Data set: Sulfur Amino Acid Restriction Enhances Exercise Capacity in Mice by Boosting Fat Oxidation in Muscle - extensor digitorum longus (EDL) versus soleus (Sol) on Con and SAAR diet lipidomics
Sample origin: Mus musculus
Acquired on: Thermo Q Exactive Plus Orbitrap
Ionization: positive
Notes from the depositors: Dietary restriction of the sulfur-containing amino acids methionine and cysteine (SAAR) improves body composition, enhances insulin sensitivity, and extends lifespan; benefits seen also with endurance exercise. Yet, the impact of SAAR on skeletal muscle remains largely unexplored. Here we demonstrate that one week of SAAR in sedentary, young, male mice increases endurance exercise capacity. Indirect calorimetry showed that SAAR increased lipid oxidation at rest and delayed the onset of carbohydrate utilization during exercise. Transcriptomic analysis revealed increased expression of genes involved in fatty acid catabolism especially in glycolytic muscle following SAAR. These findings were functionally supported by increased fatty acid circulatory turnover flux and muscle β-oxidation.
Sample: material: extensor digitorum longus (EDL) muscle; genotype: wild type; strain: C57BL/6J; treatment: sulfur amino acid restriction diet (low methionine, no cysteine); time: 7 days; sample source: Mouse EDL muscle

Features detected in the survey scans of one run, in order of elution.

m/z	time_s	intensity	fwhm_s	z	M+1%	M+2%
386.341	706	3.1e5	14	-	-	-
400.342	706	2.1e5	16	-	-	-
880.511	706	1.9e5	14	1	67	-
381.315	707	2.6e5	11	-	-	-
352.357	707	2.1e5	11	-	-	-
542.478	709	4.5e5	13	1	36	-
453.430	709	2.3e5	25	1	31	-
383.399	710	6.8e5	14	1	33	-
874.567	710	5.2e5	10	1	56	-
477.384	710	5.2e5	7	-	-	-
552.535	710	4.3e5	32	-	-	-
463.368	710	4.1e5	11	-	-	-
379.320	710	4.0e5	10	-	-	-
303.304	710	3.1e5	17	-	-	-
672.402	710	2.7e5	13	1	50	-
494.566	710	2.6e5	7	1	42	-
489.384	710	2.5e5	11	-	-	-
552.197	710	2.0e5	11	-	-	-
819.594	710	2.0e5	23	-	-	-
470.457	710	2.0e5	9	-	-	-
677.683	711	1.1e6	13	1	17	-
875.213	711	3.2e5	8	1	35	-
437.446	716	9.7e5	14	1	27	-
374.341	716	6.0e5	15	1	25	-
614.598	716	5.0e5	10	1	43	-
473.318	716	3.6e5	10	1	35	-
338.144	716	2.6e5	13	-	-	-
556.367	716	2.0e5	8	-	-	-
420.404	716	1.9e5	7	-	-	-
642.630	717	1.5e6	11	1	45	10
479.244	717	1.2e6	10	1	15	13
750.600	717	4.8e5	11	1	53	-
252.021	717	4.2e5	10	-	-	-
469.119	717	3.4e5	10	-	-	-
254.018	717	2.8e5	8	-	-	-
471.116	717	2.2e5	6	-	-	-
729.650	718	7.0e5	42	-	-	-
484.378	718	3.8e5	10	-	-	-
489.313	718	3.4e5	10	-	-	-
658.293	718	2.5e5	8	-	-	-
